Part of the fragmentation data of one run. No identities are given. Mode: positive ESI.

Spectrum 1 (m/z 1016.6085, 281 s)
• 462.2666 ... 340
• 464.2817 ... 999
• 465.2848 ... 319
• 480.2778 ... 293
• 482.2901 ... 451
• 483.2920 ... 132
• 498.2878 ... 313
• 500.3029 ... 279
• 516.2983 ... 149
• 522.2873 ... 150

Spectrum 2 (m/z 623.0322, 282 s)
• 331.9536 ... 135
• 393.9691 ... 229
• 413.9771 ... 143
• 415.9740 ... 165
• 455.9866 ... 243
• 475.9932 ... 256
• 477.9887 ... 473
• 540.0065 ... 972
• 558.0172 ... 353
• 623.0320 ... 999

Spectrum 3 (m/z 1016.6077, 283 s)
• 462.2650 ... 398
• 463.2744 ... 145
• 464.2805 ... 999
• 465.2842 ... 295
• 480.2754 ... 366
• 482.2903 ... 464
• 498.2851 ... 324
• 500.3032 ... 350
• 516.2953 ... 186
• 522.2877 ... 145

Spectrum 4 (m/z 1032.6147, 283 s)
• 399.3280 ... 59
• 462.2642 ... 79
• 464.2802 ... 999
• 465.2840 ... 304
• 466.2874 ... 79
• 480.2769 ... 50
• 482.2903 ... 174
• 483.2929 ... 55
• 500.2998 ... 92
• 522.2815 ... 99

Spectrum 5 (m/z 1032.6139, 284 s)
• 399.3210 ... 54
• 417.3302 ... 66
• 462.2651 ... 76
• 464.2805 ... 999
• 465.2868 ... 287
• 466.2834 ... 86
• 482.2890 ... 200
• 483.2945 ... 69
• 500.3012 ... 132
• 522.2925 ... 46

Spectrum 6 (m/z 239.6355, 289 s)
• 107.0892 ... 135
• 108.0124 ... 171
• 119.0872 ... 129
• 126.0240 ... 999
• 133.1033 ... 518
• 157.0959 ... 260
• 163.1133 ... 142
• 173.1000 ... 142
• 189.1643 ... 154
• 199.1465 ... 134

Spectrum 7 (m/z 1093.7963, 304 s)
• 175.1517 ... 30
• 255.2127 ... 76
• 311.2392 ... 61
• 329.2457 ... 999
• 330.2484 ... 197
• 347.2578 ... 265
• 348.2610 ... 65
• 356.2835 ... 38
• 367.2432 ... 52

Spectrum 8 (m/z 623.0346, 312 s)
• 393.9675 ... 219
• 413.9755 ... 151
• 415.9732 ... 165
• 455.9839 ... 217
• 475.9942 ... 201
• 477.9897 ... 390
• 540.0046 ... 999
• 541.0124 ... 152
• 558.0117 ... 332
• 623.0331 ... 900

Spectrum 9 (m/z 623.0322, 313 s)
• 331.9509 ... 141
• 393.9687 ... 226
• 413.9756 ... 151
• 455.9882 ... 232
• 475.9952 ... 263
• 477.9881 ... 443
• 540.0061 ... 999
• 541.0099 ... 150
• 558.0165 ... 371
• 623.0329 ... 973

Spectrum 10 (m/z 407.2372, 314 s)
• 123.1186 ... 47
• 133.1037 ... 54
• 145.1008 ... 48
• 147.1137 ... 46
• 183.1225 ... 54
• 187.1367 ... 49
• 217.0775 ... 58
• 311.2357 ... 62
• 405.1916 ... 52
• 407.2376 ... 999

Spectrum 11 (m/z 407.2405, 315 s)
• 111.0852 ... 69
• 133.0968 ... 84
• 145.1013 ... 70
• 163.1118 ... 99
• 173.1385 ... 71
• 213.1273 ... 81
• 214.1598 ... 90
• 229.1591 ... 68
• 355.2344 ... 68
• 407.2349 ... 999

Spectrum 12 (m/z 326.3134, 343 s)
• 152.0629 ... 37
• 209.1842 ... 38
• 233.0340 ... 97
• 237.0633 ... 35
• 238.2222 ... 39
• 251.0500 ... 38
• 279.2827 ... 97
• 308.3006 ... 296
• 309.2993 ... 54
• 326.3156 ... 999

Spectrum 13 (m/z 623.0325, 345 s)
• 393.9701 ... 279
• 413.9776 ... 169
• 415.9738 ... 196
• 455.9913 ... 205
• 475.9887 ... 202
• 477.9890 ... 371
• 540.0070 ... 999
• 541.0100 ... 147
• 558.0181 ... 388
• 623.0308 ... 997

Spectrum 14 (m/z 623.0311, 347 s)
• 393.9698 ... 289
• 413.9778 ... 170
• 415.9665 ... 169
• 455.9873 ... 221
• 475.9871 ... 247
• 477.9902 ... 423
• 540.0065 ... 999
• 541.0029 ... 140
• 558.0169 ... 339
• 623.0345 ... 850

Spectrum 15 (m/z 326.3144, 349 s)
• 149.0151 ... 57
• 149.1308 ... 72
• 153.0711 ... 165
• 181.0931 ... 61
• 233.0374 ... 111
• 240.2641 ... 67
• 279.2774 ... 76
• 308.3020 ... 267
• 309.3126 ... 125
• 326.3169 ... 999

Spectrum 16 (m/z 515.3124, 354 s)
• 104.1082 ... 349
• 146.9808 ... 143
• 227.1404 ... 88
• 313.2747 ... 198
• 337.2545 ... 352
• 459.2458 ... 999
• 460.2464 ... 86
• 462.2635 ... 519
• 463.2604 ... 93
• 464.2774 ... 154

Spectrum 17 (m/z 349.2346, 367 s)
• 124.9997 ... 159
• 128.9904 ... 60
• 131.0880 ... 95
• 138.0671 ... 81
• 171.1241 ... 57
• 184.0733 ... 999
• 185.0855 ... 63
• 256.2662 ... 84
• 264.2679 ... 492
• 349.2301 ... 147

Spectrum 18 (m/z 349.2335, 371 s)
• 107.0811 ... 84
• 112.0891 ... 54
• 157.0957 ... 73
• 175.1559 ... 66
• 184.0734 ... 999
• 256.2729 ... 67
• 264.2245 ... 102
• 264.2681 ... 514
• 273.2133 ... 49
• 349.2301 ... 290

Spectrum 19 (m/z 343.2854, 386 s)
• 95.0890 ... 52
• 125.0021 ... 91
• 139.1078 ... 44
• 184.0742 ... 999
• 185.0756 ... 63
• 256.2591 ... 35
• 264.1925 ... 37
• 264.2657 ... 442
• 265.2672 ... 125
• 301.1416 ... 96

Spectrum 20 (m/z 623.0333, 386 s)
• 331.9500 ... 207
• 393.9669 ... 233
• 413.9738 ... 147
• 415.9783 ... 134
• 455.9847 ... 231
• 475.9962 ... 317
• 477.9901 ... 401
• 540.0056 ... 999
• 558.0150 ... 315
• 623.0280 ... 879

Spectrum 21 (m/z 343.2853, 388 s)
• 179.1011 ... 88
• 184.0725 ... 999
• 256.2616 ... 80
• 264.2225 ... 116
• 264.2673 ... 645
• 265.2686 ... 174
• 293.2123 ... 69
• 301.1338 ... 84
• 327.0756 ... 54
• 341.2745 ... 68

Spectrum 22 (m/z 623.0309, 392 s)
• 393.9668 ... 251
• 413.9758 ... 141
• 415.9791 ... 167
• 455.9888 ... 135
• 475.9927 ... 145
• 477.9933 ... 402
• 540.0067 ... 999
• 541.0069 ... 124
• 558.0172 ... 347
• 623.0339 ... 914

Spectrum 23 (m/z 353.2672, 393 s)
• 109.1021 ... 41
• 121.1020 ... 31
• 125.0028 ... 200
• 135.1195 ... 34
• 184.0729 ... 999
• 185.0764 ... 56
• 264.2656 ... 554
• 265.2713 ... 87

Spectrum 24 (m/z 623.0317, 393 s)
• 393.9688 ... 212
• 413.9752 ... 174
• 415.9683 ... 162
• 455.9874 ... 202
• 475.9902 ... 261
• 477.9871 ... 391
• 540.0027 ... 999
• 541.0094 ... 176
• 558.0163 ... 398
• 623.0298 ... 686

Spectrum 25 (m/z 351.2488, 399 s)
• 124.9987 ... 152
• 184.0740 ... 999
• 185.0790 ... 36
• 256.2607 ... 30
• 264.2646 ... 593
• 265.2746 ... 139

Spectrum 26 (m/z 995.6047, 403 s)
• 198.0552 ... 139
• 216.0632 ... 999
• 217.0712 ... 50
• 255.2101 ... 133
• 450.3006 ... 52
• 458.2881 ... 30
• 712.4944 ... 77
• 713.5103 ... 32
• 963.5630 ... 37

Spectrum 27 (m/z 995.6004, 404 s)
• 184.0717 ... 48
• 198.0520 ... 106
• 216.0634 ... 999
• 253.1956 ... 49
• 255.2093 ... 123
• 256.2196 ... 52
• 450.2904 ... 64
• 712.4947 ... 111
• 713.5118 ... 85
• 730.5054 ... 48

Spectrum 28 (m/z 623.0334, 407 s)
• 165.0928 ... 197
• 393.9632 ... 270
• 413.9748 ... 244
• 415.9727 ... 153
• 455.9841 ... 230
• 475.9896 ... 265
• 477.9911 ... 513
• 540.0040 ... 971
• 558.0185 ... 397
• 623.0319 ... 999

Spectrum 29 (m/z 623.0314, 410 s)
• 351.9658 ... 128
• 393.9695 ... 249
• 415.9752 ... 150
• 455.9894 ... 216
• 475.9887 ... 232
• 477.9874 ... 304
• 540.0061 ... 999
• 541.0070 ... 124
• 558.0139 ... 250
• 623.0300 ... 812

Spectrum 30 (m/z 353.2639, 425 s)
• 125.0011 ... 99
• 184.0739 ... 999
• 185.0764 ... 67
• 256.2607 ... 31
• 264.2673 ... 585
• 265.2704 ... 131

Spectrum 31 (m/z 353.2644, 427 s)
• 125.0010 ... 114
• 184.0734 ... 999
• 185.0794 ... 42
• 264.2674 ... 446
• 265.2706 ... 99

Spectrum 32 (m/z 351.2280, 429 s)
• 125.0021 ... 99
• 184.0730 ... 999
• 185.0746 ... 79
• 256.2653 ... 33
• 264.2673 ... 601
• 265.2728 ... 107
• 349.2110 ... 31

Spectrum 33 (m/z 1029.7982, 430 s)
• 146.9812 ... 33
• 542.4902 ... 276
• 543.4924 ... 90
• 666.4827 ... 679
• 667.4868 ... 268
• 668.4879 ... 57
• 725.5565 ... 999
• 726.5599 ... 446
• 727.5606 ... 94

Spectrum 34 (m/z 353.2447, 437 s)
• 125.0006 ... 92
• 184.0744 ... 999
• 185.0733 ... 59
• 264.2684 ... 602
• 265.2703 ... 106

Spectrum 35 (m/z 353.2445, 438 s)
• 124.9999 ... 124
• 184.0735 ... 999
• 185.0773 ... 74
• 256.2615 ... 40
• 264.2245 ... 48
• 264.2668 ... 520
• 265.2710 ... 106

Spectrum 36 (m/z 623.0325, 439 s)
• 393.9667 ... 268
• 413.9813 ... 177
• 415.9724 ... 189
• 455.9886 ... 251
• 475.9904 ... 334
• 477.9916 ... 367
• 540.0015 ... 999
• 541.0068 ... 168
• 558.0168 ... 414
• 623.0308 ... 932

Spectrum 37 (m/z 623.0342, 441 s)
• 393.9700 ... 257
• 413.9764 ... 153
• 415.9725 ... 191
• 455.9897 ... 253
• 475.9932 ... 304
• 477.9893 ... 533
• 540.0073 ... 916
• 541.0117 ... 150
• 558.0174 ... 459
• 623.0345 ... 999

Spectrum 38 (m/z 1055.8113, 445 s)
• 542.4853 ... 241
• 543.4851 ... 71
• 666.4818 ... 658
• 667.4869 ... 299
• 668.4962 ... 113
• 725.3893 ... 66
• 725.5573 ... 999
• 726.5599 ... 460
• 727.5679 ... 216
• 728.5663 ... 68

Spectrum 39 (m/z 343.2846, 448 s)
• 121.1037 ... 70
• 124.9965 ... 55
• 151.1178 ... 50
• 184.0716 ... 999
• 185.0827 ... 106
• 185.1291 ... 57
• 256.2616 ... 56
• 264.2673 ... 859
• 265.2749 ... 145
• 277.2109 ... 99

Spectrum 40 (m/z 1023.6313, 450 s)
• 198.0527 ... 163
• 216.0642 ... 999
• 217.0693 ... 38
• 255.2085 ... 158
• 256.2088 ... 42
• 478.3257 ... 71
• 722.5131 ... 44
• 740.5380 ... 86
• 741.4946 ... 39
• 741.5415 ... 40

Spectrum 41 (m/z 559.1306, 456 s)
• 223.0603 ... 51
• 224.0595 ... 50
• 225.0433 ... 101
• 226.0428 ... 50
• 227.0428 ... 66
• 287.0047 ... 49
• 300.0594 ... 56
• 301.0603 ... 105
• 357.0668 ... 120
• 559.1296 ... 999

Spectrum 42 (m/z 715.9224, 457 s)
• 126.0544 ... 71
• 144.0644 ... 127
• 184.0730 ... 999
• 186.0779 ... 236
• 204.0419 ... 69
• 204.0892 ... 552
• 264.2683 ... 231
• 265.2728 ... 71
• 359.2477 ... 67
• 520.5038 ... 130

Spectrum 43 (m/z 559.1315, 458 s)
• 149.0231 ... 127
• 159.0809 ... 89
• 203.0699 ... 119
• 225.0401 ... 98
• 227.0431 ... 91
• 285.0073 ... 107
• 287.0054 ... 90
• 299.0591 ... 111
• 301.0627 ... 157
• 559.1283 ... 999

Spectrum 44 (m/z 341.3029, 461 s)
• 125.0013 ... 116
• 135.0838 ... 53
• 184.0723 ... 999
• 208.2068 ... 84
• 264.2663 ... 422
• 265.2755 ... 189

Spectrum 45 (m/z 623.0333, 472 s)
• 331.9518 ... 144
• 393.9697 ... 236
• 415.9615 ... 135
• 455.9851 ... 200
• 475.9923 ... 236
• 477.9878 ... 411
• 540.0026 ... 999
• 541.0067 ... 140
• 558.0223 ... 312
• 623.0280 ... 941

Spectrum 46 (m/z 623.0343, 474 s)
• 331.9584 ... 137
• 393.9703 ... 274
• 413.9809 ... 233
• 415.9767 ... 174
• 455.9859 ... 220
• 475.9930 ... 284
• 477.9884 ... 390
• 540.0065 ... 999
• 558.0171 ... 359
• 623.0305 ... 791

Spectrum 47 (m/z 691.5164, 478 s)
• 184.0783 ... 45
• 329.2430 ... 34
• 339.2883 ... 48
• 351.2175 ... 37
• 353.2302 ... 161
• 407.2390 ... 46
• 409.2545 ... 114
• 688.4609 ... 66
• 689.4933 ... 372
• 691.5089 ... 999

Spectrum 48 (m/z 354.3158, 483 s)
• 117.0732 ... 49
• 125.0004 ... 157
• 184.0158 ... 31
• 184.0733 ... 999
• 185.0730 ... 77
• 264.2684 ... 342
• 265.2672 ... 69

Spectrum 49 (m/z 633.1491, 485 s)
• 223.0652 ... 65
• 225.0629 ... 39
• 285.0071 ... 34
• 299.0603 ... 38
• 301.0569 ... 54
• 355.0687 ... 39
• 356.0674 ... 54
• 357.0676 ... 87
• 361.0233 ... 30
• 633.1494 ... 999

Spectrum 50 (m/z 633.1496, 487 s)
• 224.0599 ... 36
• 225.0389 ... 45
• 285.0134 ... 56
• 299.0579 ... 45
• 301.0580 ... 69
• 355.0732 ... 41
• 356.0631 ... 39
• 357.0693 ... 79
• 361.0253 ... 38
• 633.1507 ... 999

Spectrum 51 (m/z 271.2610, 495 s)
• 95.0873 ... 66
• 97.0707 ... 65
• 103.0743 ... 212
• 117.0888 ... 263
• 118.0707 ... 59
• 145.1264 ... 65
• 149.1318 ... 65
• 163.1506 ... 59
• 254.2449 ... 72
• 271.2600 ... 999

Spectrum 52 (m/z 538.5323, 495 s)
• 103.0768 ... 44
• 131.1076 ... 28
• 271.2621 ... 781
• 272.2667 ... 49
• 312.2856 ... 24
• 484.2423 ... 26
• 495.2963 ... 42
• 538.5331 ... 999

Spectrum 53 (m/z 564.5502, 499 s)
• 123.1181 ... 84
• 184.0747 ... 91
• 247.2390 ... 68
• 264.2697 ... 109
• 271.2621 ... 191
• 272.2749 ... 71
• 284.2910 ... 65
• 550.5166 ... 58
• 561.4046 ... 58
• 564.5478 ... 999

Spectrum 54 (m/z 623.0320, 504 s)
• 331.9443 ... 159
• 393.9694 ... 225
• 415.9661 ... 182
• 455.9887 ... 202
• 475.9937 ... 295
• 477.9891 ... 376
• 539.9348 ... 137
• 540.0070 ... 999
• 558.0223 ... 291
• 623.0322 ... 717

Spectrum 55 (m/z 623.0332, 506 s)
• 289.9437 ... 185
• 331.9507 ... 201
• 393.9674 ... 322
• 415.9669 ... 147
• 455.9819 ... 346
• 475.9946 ... 244
• 477.9852 ... 337
• 540.0052 ... 999
• 558.0198 ... 366
• 623.0342 ... 694

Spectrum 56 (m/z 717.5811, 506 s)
• 184.0738 ... 999
• 252.2690 ... 146
• 264.2229 ... 67
• 264.2669 ... 626
• 265.2720 ... 136
• 272.2543 ... 39
• 282.2804 ... 58
• 506.4937 ... 44
• 518.4898 ... 122
• 536.5063 ... 40

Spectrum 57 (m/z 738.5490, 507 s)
• 146.9816 ... 36
• 184.0712 ... 79
• 185.0779 ... 40
• 264.2640 ... 40
• 556.4974 ... 68
• 557.4691 ... 34
• 680.4808 ... 43
• 681.5147 ... 43
• 736.5478 ... 37
• 738.5469 ... 999

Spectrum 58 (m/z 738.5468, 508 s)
• 147.1289 ... 45
• 184.0743 ... 203
• 247.2419 ... 50
• 342.3120 ... 44
• 484.3009 ... 45
• 556.4534 ... 57
• 556.5042 ... 83
• 680.4820 ... 87
• 736.5677 ... 57
• 738.5543 ... 999

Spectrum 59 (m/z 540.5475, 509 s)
• 148.0044 ... 19
• 200.9561 ... 9
• 256.2619 ... 8
• 265.2570 ... 7
• 274.2702 ... 7
• 395.2497 ... 8
• 538.3785 ... 8
• 538.4326 ... 7
• 538.5328 ... 108
• 540.5466 ... 999

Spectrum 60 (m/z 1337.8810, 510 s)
• 126.0561 ... 85
• 204.0853 ... 999
• 205.0953 ... 115
• 264.2697 ... 117
• 265.2778 ... 86
• 366.1274 ... 141
• 612.6049 ... 112
• 630.6140 ... 477
• 631.6221 ... 414
• 954.7199 ... 90

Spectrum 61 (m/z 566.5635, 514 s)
• 109.0949 ... 16
• 113.0551 ... 10
• 184.8924 ... 16
• 282.2788 ... 9
• 312.3145 ... 18
• 314.8908 ... 9
• 370.3503 ... 11
• 564.4676 ... 13
• 564.5480 ... 58
• 566.5640 ... 999

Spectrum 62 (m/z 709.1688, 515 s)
• 184.0730 ... 999
• 185.0762 ... 145
• 186.0767 ... 49
• 707.1733 ... 358
• 709.1669 ... 205

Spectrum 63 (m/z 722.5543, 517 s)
• 146.9834 ... 36
• 184.0721 ... 562
• 185.0792 ... 72
• 264.2852 ... 32
• 542.4916 ... 136
• 543.4948 ... 24
• 666.4698 ... 61
• 666.5270 ... 30
• 667.4916 ... 32
• 722.5557 ... 999

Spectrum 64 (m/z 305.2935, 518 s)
• 95.0613 ... 116
• 109.0816 ... 58
• 123.0963 ... 34
• 135.1185 ... 35
• 166.0955 ... 39
• 269.1830 ... 36
• 277.2574 ... 70
• 305.2916 ... 999

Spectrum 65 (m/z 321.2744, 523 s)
• 96.0751 ... 38
• 109.0493 ... 35
• 109.0757 ... 225
• 110.0893 ... 53
• 184.8914 ... 61
• 291.2843 ... 35
• 302.2815 ... 38
• 304.2727 ... 74
• 319.3065 ... 999
• 321.2784 ... 47

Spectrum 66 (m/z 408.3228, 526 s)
• 130.0656 ... 165
• 135.0053 ... 62
• 183.0641 ... 76
• 184.0747 ... 86
• 184.8913 ... 55
• 266.1943 ... 50
• 346.3110 ... 70
• 380.3350 ... 61
• 406.2910 ... 59
• 408.3192 ... 999

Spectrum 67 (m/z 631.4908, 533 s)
• 209.1157 ... 100
• 249.1445 ... 104
• 349.2366 ... 279
• 350.2310 ... 180
• 600.5127 ... 136
• 600.5836 ... 344
• 629.4805 ... 405
• 629.5327 ... 97
• 629.5880 ... 145
• 631.4872 ... 999

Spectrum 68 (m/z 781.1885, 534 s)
• 184.0735 ... 117
• 223.0654 ... 34
• 299.0633 ... 38
• 300.0587 ... 27
• 301.0550 ... 30
• 355.0674 ... 59
• 356.0672 ... 52
• 357.0688 ... 50
• 359.0314 ... 28
• 781.1880 ... 999

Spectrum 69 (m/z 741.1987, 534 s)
• 167.0563 ... 492
• 225.0430 ... 282
• 239.0956 ... 300
• 264.2672 ... 127
• 299.0594 ... 999
• 300.0574 ... 201
• 301.0449 ... 135
• 344.9739 ... 178
• 359.0297 ... 465
• 360.0240 ... 151

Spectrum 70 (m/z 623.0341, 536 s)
• 331.9478 ... 143
• 393.9693 ... 205
• 413.9720 ... 237
• 455.9811 ... 238
• 475.9891 ... 298
• 477.9835 ... 549
• 540.0042 ... 999
• 558.0185 ... 527
• 620.6106 ... 207
• 623.0344 ... 992

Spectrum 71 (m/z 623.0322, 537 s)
• 331.9586 ... 163
• 393.9676 ... 305
• 415.9754 ... 148
• 455.9848 ... 148
• 475.9888 ... 262
• 477.9932 ... 403
• 540.0070 ... 999
• 558.0165 ... 411
• 620.6144 ... 190
• 623.0328 ... 841

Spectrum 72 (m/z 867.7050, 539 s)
• 149.1384 ... 83
• 184.0727 ... 89
• 293.2008 ... 177
• 597.4567 ... 106
• 613.4516 ... 105
• 613.4875 ... 97
• 657.5202 ... 80
• 865.6113 ... 214
• 865.7051 ... 292
• 867.7117 ... 999

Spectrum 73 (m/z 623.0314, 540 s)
• 393.9617 ... 305
• 455.9824 ... 365
• 475.9935 ... 516
• 477.9838 ... 754
• 539.9453 ... 253
• 540.0073 ... 999
• 540.9941 ... 244
• 558.0187 ... 583
• 620.6069 ... 213
• 623.0352 ... 898

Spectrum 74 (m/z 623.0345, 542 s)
• 311.9472 ... 170
• 331.9561 ... 187
• 415.9714 ... 220
• 455.9914 ... 244
• 475.9958 ... 290
• 477.9917 ... 394
• 540.0154 ... 752
• 541.0023 ... 193
• 558.0184 ... 450
• 623.0334 ... 999

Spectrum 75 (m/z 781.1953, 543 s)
• 184.0743 ... 999
• 185.0746 ... 55
• 343.1969 ... 33
• 711.5774 ... 37
• 781.1944 ... 110

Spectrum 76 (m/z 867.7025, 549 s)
• 293.2064 ... 49
• 319.2245 ... 88
• 573.4658 ... 48
• 577.5167 ... 52
• 585.4433 ... 89
• 611.4700 ... 60
• 613.4719 ... 69
• 614.4710 ... 65
• 865.6854 ... 119
• 867.7045 ... 999

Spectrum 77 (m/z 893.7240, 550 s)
• 265.2498 ... 63
• 275.2054 ... 87
• 319.1934 ... 76
• 321.2408 ... 97
• 611.4518 ... 157
• 612.4609 ... 104
• 639.4918 ... 124
• 891.6395 ... 94
• 891.6995 ... 267
• 893.7244 ... 999

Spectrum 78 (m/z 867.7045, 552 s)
• 291.1909 ... 66
• 293.2122 ... 61
• 319.2141 ... 35
• 321.2371 ... 44
• 585.4548 ... 45
• 611.4551 ... 75
• 612.4664 ... 40
• 613.4787 ... 97
• 865.6959 ... 182
• 867.7040 ... 999

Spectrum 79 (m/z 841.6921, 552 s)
• 149.1298 ... 157
• 291.1981 ... 126
• 293.2050 ... 192
• 549.4828 ... 132
• 585.4504 ... 295
• 586.4554 ... 125
• 837.6654 ... 167
• 838.6197 ... 142
• 838.6703 ... 205
• 839.6733 ... 999

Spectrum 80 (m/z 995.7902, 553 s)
• 393.2599 ... 131
• 417.2307 ... 59
• 417.2564 ... 119
• 713.5291 ... 136
• 714.5480 ... 65
• 737.5199 ... 61
• 992.7715 ... 67
• 993.7637 ... 350
• 994.1620 ... 58
• 995.7938 ... 999

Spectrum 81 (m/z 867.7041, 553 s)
• 293.1964 ... 51
• 319.2242 ... 55
• 549.4811 ... 43
• 585.4436 ... 55
• 611.4280 ... 46
• 611.4713 ... 58
• 613.4899 ... 74
• 865.6039 ... 66
• 865.6841 ... 207
• 867.7081 ... 999

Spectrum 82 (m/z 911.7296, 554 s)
• 286.1898 ... 74
• 335.2193 ... 288
• 629.4064 ... 83
• 629.4504 ... 122
• 631.4758 ... 73
• 855.2265 ... 104
• 908.7028 ... 86
• 909.6313 ... 83
• 909.7168 ... 427
• 911.7313 ... 999

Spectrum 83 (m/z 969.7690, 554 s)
• 132.1046 ... 104
• 393.2358 ... 218
• 393.2606 ... 152
• 687.5034 ... 102
• 713.5371 ... 120
• 966.6858 ... 111
• 966.7442 ... 166
• 967.6247 ... 95
• 967.7512 ... 331
• 969.7692 ... 999

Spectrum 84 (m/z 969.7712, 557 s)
• 226.9406 ... 89
• 294.9326 ... 85
• 317.1731 ... 81
• 393.2206 ... 72
• 393.2718 ... 137
• 965.7139 ... 130
• 966.7429 ... 71
• 967.6677 ... 104
• 967.7536 ... 345
• 969.7729 ... 999

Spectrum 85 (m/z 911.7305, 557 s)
• 226.9522 ... 82
• 335.1833 ... 132
• 335.2241 ... 204
• 337.2289 ... 157
• 418.9964 ... 101
• 631.4843 ... 100
• 655.4974 ... 94
• 907.7180 ... 81
• 909.7208 ... 178
• 911.7318 ... 999

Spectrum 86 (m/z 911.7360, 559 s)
• 167.0552 ... 102
• 226.9505 ... 81
• 335.2191 ... 174
• 629.4576 ... 87
• 655.4866 ... 159
• 657.4844 ... 87
• 908.7125 ... 62
• 909.5767 ... 83
• 909.7216 ... 266
• 911.7299 ... 999

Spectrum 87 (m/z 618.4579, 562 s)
• 363.2502 ... 205
• 539.9633 ... 154
• 540.0154 ... 506
• 558.0134 ... 176
• 560.5026 ... 999
• 561.4687 ... 215
• 561.5096 ... 383
• 562.5040 ... 187
• 615.4840 ... 172
• 616.4904 ... 226

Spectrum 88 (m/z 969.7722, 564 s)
• 158.9682 ... 114
• 226.9568 ... 212
• 264.2599 ... 128
• 393.2613 ... 152
• 629.5552 ... 77
• 637.4715 ... 78
• 799.6209 ... 79
• 966.7047 ... 84
• 967.7563 ... 185
• 969.7726 ... 999

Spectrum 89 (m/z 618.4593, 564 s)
• 331.9532 ... 594
• 333.2519 ... 330
• 393.9591 ... 471
• 455.9857 ... 402
• 477.9911 ... 732
• 540.0082 ... 735
• 558.0060 ... 690
• 560.4977 ... 999
• 561.5142 ... 621
• 615.5009 ... 417

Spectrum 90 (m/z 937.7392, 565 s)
• 226.9542 ... 167
• 333.2049 ... 104
• 335.2212 ... 140
• 655.4833 ... 126
• 657.5173 ... 135
• 658.4680 ... 107
• 867.7098 ... 145
• 868.6372 ... 98
• 935.7270 ... 415
• 937.7460 ... 999

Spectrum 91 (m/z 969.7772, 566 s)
• 158.9648 ... 135
• 226.9547 ... 142
• 264.2682 ... 180
• 393.2617 ... 116
• 687.5189 ... 138
• 713.5159 ... 111
• 965.7437 ... 117
• 967.7131 ... 131
• 967.7646 ... 236
• 969.7692 ... 999

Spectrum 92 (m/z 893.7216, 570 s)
• 319.1998 ... 127
• 319.2214 ... 153
• 595.4718 ... 106
• 611.4579 ... 152
• 637.4783 ... 87
• 639.4610 ... 107
• 639.4869 ... 102
• 890.6804 ... 85
• 891.7004 ... 346
• 893.7213 ... 999

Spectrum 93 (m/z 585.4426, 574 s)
• 471.3492 ... 67
• 529.3578 ... 82
• 530.3616 ... 85
• 540.4620 ... 52
• 582.5974 ... 81
• 583.4817 ... 76
• 583.6277 ... 51
• 585.4468 ... 999

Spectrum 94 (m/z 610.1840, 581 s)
• 167.0565 ... 710
• 239.0969 ... 999
• 240.1016 ... 209
• 285.0094 ... 565
• 299.0601 ... 555
• 303.0127 ... 295
• 355.0663 ... 913
• 356.0710 ... 411
• 357.0703 ... 361
• 418.9898 ... 239

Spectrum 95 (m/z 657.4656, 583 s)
• 135.0183 ... 64
• 158.9660 ... 69
• 291.1935 ... 90
• 301.2119 ... 74
• 378.3319 ... 83
• 589.4794 ... 999
• 590.4406 ... 271
• 590.4802 ... 538
• 591.4872 ... 149
• 626.5833 ... 82

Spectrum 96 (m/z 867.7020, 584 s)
• 226.9571 ... 70
• 291.1992 ... 116
• 317.2129 ... 72
• 585.4552 ... 151
• 586.4367 ... 73
• 609.4412 ... 87
• 613.4862 ... 99
• 865.6185 ... 129
• 865.6943 ... 480
• 867.7071 ... 999

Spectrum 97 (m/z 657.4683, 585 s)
• 267.9143 ... 52
• 299.1159 ... 49
• 589.3831 ... 150
• 589.4806 ... 999
• 590.4410 ... 218
• 590.4864 ... 343
• 591.4992 ... 61
• 626.5933 ... 114
• 627.5850 ... 58
• 628.5948 ... 49

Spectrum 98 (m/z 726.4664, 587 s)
• 685.4348 ... 999
• 686.4381 ... 448
• 687.4439 ... 109

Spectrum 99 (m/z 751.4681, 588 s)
• 158.9634 ... 175
• 343.2261 ... 54
• 615.3917 ... 125
• 615.4927 ... 999
• 616.4213 ... 71
• 616.4912 ... 397
• 617.4970 ... 165
• 685.4279 ... 320
• 686.4282 ... 73
• 749.6331 ... 50

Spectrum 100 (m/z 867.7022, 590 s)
• 291.1891 ... 83
• 317.2106 ... 149
• 585.3721 ... 83
• 585.4476 ... 129
• 611.4534 ... 69
• 613.4679 ... 93
• 865.5339 ... 68
• 865.5995 ... 113
• 865.6838 ... 464
• 867.7063 ... 999

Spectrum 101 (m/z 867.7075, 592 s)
• 158.9666 ... 91
• 291.1947 ... 87
• 317.2073 ... 181
• 585.4510 ... 132
• 611.4323 ... 109
• 611.4613 ... 136
• 613.4713 ... 135
• 865.5941 ... 116
• 865.6874 ... 612
• 867.7015 ... 999

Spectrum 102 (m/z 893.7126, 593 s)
• 158.9464 ... 84
• 158.9696 ... 96
• 291.1904 ... 108
• 317.2084 ... 226
• 611.4609 ... 245
• 612.4585 ... 134
• 637.4856 ... 135
• 825.6717 ... 101
• 891.7001 ... 629
• 893.7218 ... 999

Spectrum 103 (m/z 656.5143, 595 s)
• 158.9640 ... 91
• 270.9519 ... 67
• 588.4173 ... 78
• 588.5309 ... 999
• 589.4398 ... 172
• 589.5264 ... 274
• 590.4989 ... 118
• 591.4813 ... 72
• 626.5850 ... 127
• 628.6502 ... 73

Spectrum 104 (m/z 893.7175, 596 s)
• 158.9616 ... 149
• 226.9530 ... 104
• 317.2078 ... 220
• 609.4437 ... 190
• 611.4473 ... 117
• 612.4689 ... 108
• 638.4708 ... 111
• 891.5714 ... 161
• 891.7127 ... 690
• 893.7200 ... 999

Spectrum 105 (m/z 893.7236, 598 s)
• 158.9682 ... 102
• 226.9536 ... 94
• 291.1869 ... 79
• 317.2050 ... 168
• 609.4426 ... 95
• 611.4659 ... 138
• 825.6492 ... 80
• 890.6951 ... 97
• 891.7098 ... 612
• 893.7244 ... 999

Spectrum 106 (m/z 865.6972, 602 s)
• 216.9245 ... 107
• 289.1765 ... 132
• 317.2104 ... 210
• 583.4258 ... 128
• 585.4482 ... 120
• 586.4504 ... 83
• 611.4273 ... 111
• 611.4597 ... 169
• 613.4818 ... 129
• 865.6931 ... 999

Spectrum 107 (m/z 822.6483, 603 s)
• 158.9676 ... 69
• 226.9571 ... 87
• 227.0189 ... 55
• 319.2315 ... 56
• 320.2338 ... 48
• 685.3967 ... 69
• 685.4448 ... 60
• 687.5237 ... 59
• 687.5712 ... 134
• 822.6477 ... 999

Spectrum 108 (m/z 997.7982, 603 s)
• 299.0589 ... 489
• 355.0744 ... 999
• 356.0703 ... 599
• 359.0293 ... 762
• 360.0265 ... 339
• 371.1007 ... 517
• 373.0750 ... 365
• 429.0852 ... 564
• 430.0891 ... 298
• 997.8079 ... 678

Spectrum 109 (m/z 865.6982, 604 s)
• 226.9488 ... 84
• 289.1792 ... 117
• 291.1813 ... 138
• 317.1924 ... 161
• 317.2125 ... 146
• 319.2148 ... 79
• 585.4459 ... 84
• 611.4389 ... 138
• 612.4747 ... 71
• 865.6853 ... 999

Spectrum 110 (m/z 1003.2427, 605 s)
• 299.0645 ... 241
• 300.0565 ... 133
• 355.0662 ... 401
• 356.0683 ... 218
• 357.0645 ... 235
• 359.0290 ... 204
• 371.0966 ... 212
• 429.0876 ... 152
• 430.0899 ... 134
• 1003.2421 ... 999

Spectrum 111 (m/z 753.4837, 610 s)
• 146.9785 ... 37
• 158.9606 ... 59
• 570.5021 ... 39
• 617.5130 ... 999
• 618.5079 ... 450
• 619.4636 ... 38
• 619.5099 ... 114
• 686.6113 ... 51
• 689.5871 ... 45
• 751.4564 ... 41

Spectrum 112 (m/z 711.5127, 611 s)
• 341.2097 ... 40
• 589.5010 ... 38
• 643.3857 ... 46
• 643.4392 ... 135
• 643.5234 ... 999
• 644.4091 ... 82
• 644.5223 ... 273
• 645.4683 ... 42
• 645.5047 ... 53
• 645.5387 ... 93

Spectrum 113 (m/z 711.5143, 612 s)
• 327.2235 ... 44
• 643.3302 ... 37
• 643.5270 ... 999
• 644.4186 ... 52
• 644.5231 ... 394
• 645.5281 ... 121

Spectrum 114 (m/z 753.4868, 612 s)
• 146.9837 ... 60
• 158.9663 ... 63
• 571.4922 ... 77
• 617.3594 ... 67
• 617.4232 ... 114
• 617.5037 ... 999
• 618.4978 ... 276
• 619.4626 ... 79
• 619.5049 ... 110
• 687.5616 ... 63

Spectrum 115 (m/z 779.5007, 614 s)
• 158.9633 ... 61
• 643.5264 ... 999
• 644.3812 ... 53
• 644.5336 ... 461
• 645.5372 ... 114

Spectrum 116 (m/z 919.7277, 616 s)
• 158.9648 ... 216
• 226.9478 ... 383
• 294.9244 ... 91
• 317.1599 ... 96
• 317.2140 ... 214
• 637.4628 ... 137
• 638.4519 ... 102
• 916.7399 ... 91
• 917.7261 ... 251
• 919.7375 ... 999

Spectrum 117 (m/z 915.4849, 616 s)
• 158.9648 ... 195
• 226.9532 ... 999
• 294.9369 ... 314
• 637.4788 ... 64
• 644.5357 ... 71
• 911.6928 ... 70
• 911.7443 ... 105
• 912.6573 ... 65
• 912.7419 ... 164
• 913.7462 ... 207

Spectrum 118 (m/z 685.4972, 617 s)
• 225.0411 ... 71
• 239.0952 ... 116
• 317.2028 ... 175
• 318.2163 ... 72
• 335.2580 ... 89
• 355.0745 ... 71
• 359.0306 ... 78
• 617.4244 ... 192
• 617.5082 ... 999
• 618.5154 ... 403

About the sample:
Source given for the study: animalia
Instrument: maXis
Preparation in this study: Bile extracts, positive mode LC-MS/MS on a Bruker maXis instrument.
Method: positive mode LC-MS/MS, maXis
Material: bile
Dataset: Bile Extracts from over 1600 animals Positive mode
